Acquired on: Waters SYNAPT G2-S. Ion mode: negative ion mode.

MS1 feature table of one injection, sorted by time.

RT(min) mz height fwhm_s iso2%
9.53 316.874 1.9e2 32 -
9.53 351.220 1.7e2 53 -
9.59 114.934 1.2e3 57 -
9.59 256.846 1.1e3 37 -
9.59 199.851 9.2e2 45 -
9.59 410.860 8.9e2 80 -
9.59 808.834 4.7e2 101 -
9.59 338.760 3.7e2 40 -
9.59 568.752 3.3e2 52 -
9.59 840.693 3.3e2 44 -
9.59 284.840 2.9e2 56 -
9.59 353.200 2.9e2 144 -
9.59 379.270 1.8e2 32 -
9.67 178.051 1.0e3 225 -
9.67 562.805 7.2e2 53 -
9.67 348.893 6.4e2 20 -
9.67 714.754 5.8e2 85 -
9.67 814.685 5.0e2 48 -
9.67 646.767 4.7e2 65 -
9.67 756.737 4.2e2 32 -
9.67 834.756 4.2e2 65 -
9.67 294.830 3.4e2 101 -
9.67 416.804 3.4e2 61 -
9.67 138.910 2.8e2 60 -
9.67 824.727 2.8e2 33 -
9.67 847.713 2.5e2 33 -
9.67 468.817 2.5e2 40 -
9.67 276.885 2.0e2 28 -
9.67 214.858 1.9e2 20 -
9.72 562.809 7.6e2 56 -
9.72 432.193 7.4e2 48 -
9.72 442.893 6.7e2 104 -
9.72 290.859 6.1e2 65 -
9.72 442.805 5.5e2 61 -
9.72 766.767 5.0e2 40 -
9.72 264.856 4.9e2 89 -
9.72 614.819 4.7e2 40 -
9.72 594.750 4.6e2 48 -
9.72 662.741 4.1e2 101 -
9.72 321.209 4.0e2 109 -
9.72 376.902 4.0e2 28 -
9.72 348.817 3.6e2 61 -
9.72 476.834 3.4e2 17 -
9.72 374.819 3.3e2 40 -
9.72 704.726 3.2e2 53 -
9.72 794.699 3.1e2 112 -
9.72 806.735 2.9e2 40 -
9.72 212.001 2.8e2 70 -
9.72 830.651 2.4e2 33 -
9.72 326.187 2.4e2 61 -
9.72 272.890 2.1e2 45 -
9.72 806.655 2.1e2 52 -
9.72 128.035 1.9e2 25 -
9.80 358.846 9.6e2 81 -
9.80 782.739 6.3e2 53 -
9.80 332.844 4.9e2 61 -
9.80 798.717 4.9e2 80 -
9.80 746.701 2.9e2 53 -
9.80 712.755 2.7e2 41 -
9.80 784.741 2.3e2 72 -
9.80 805.615 1.8e2 28 -
9.86 101.934 1.2e3 165 -
9.86 426.833 8.6e2 73 -
9.86 772.789 6.8e2 28 -
9.86 102.932 6.0e2 73 -
9.86 184.916 5.0e2 88 -
9.86 322.795 4.4e2 32 -
9.86 526.763 3.9e2 81 -
9.86 275.885 3.9e2 57 -
9.86 223.840 3.8e2 61 -
9.86 240.836 3.3e2 48 -
9.86 254.809 3.2e2 65 -
9.86 798.707 2.7e2 53 -
9.86 360.971 2.7e2 33 -
9.86 622.842 2.6e2 65 -
9.86 230.900 2.2e2 41 -
9.86 375.809 1.8e2 25 -
9.94 348.885 8.4e2 81 -
9.94 510.792 6.6e2 65 -
9.94 500.837 6.2e2 53 -
9.94 578.781 5.6e2 80 -
9.94 840.775 5.4e2 28 -
9.94 460.863 4.3e2 36 -
9.94 830.755 4.3e2 20 -
9.94 680.796 3.8e2 53 -
9.94 736.753 3.5e2 32 -
9.94 642.762 3.5e2 97 -
9.94 236.842 3.1e2 73 -
9.94 748.689 2.2e2 25 -
9.94 469.897 2.1e2 28 -
9.94 202.880 1.8e2 36 -
10.00 374.811 6.3e2 73 -
10.00 433.188 5.7e2 65 -
10.00 730.719 5.7e2 28 -
10.00 584.809 5.4e2 15 -
10.00 134.061 4.4e2 68 -
10.00 458.773 3.7e2 89 -
10.00 341.202 3.6e2 40 -
10.00 682.804 2.5e2 65 -
10.00 101.924 2.2e2 41 -
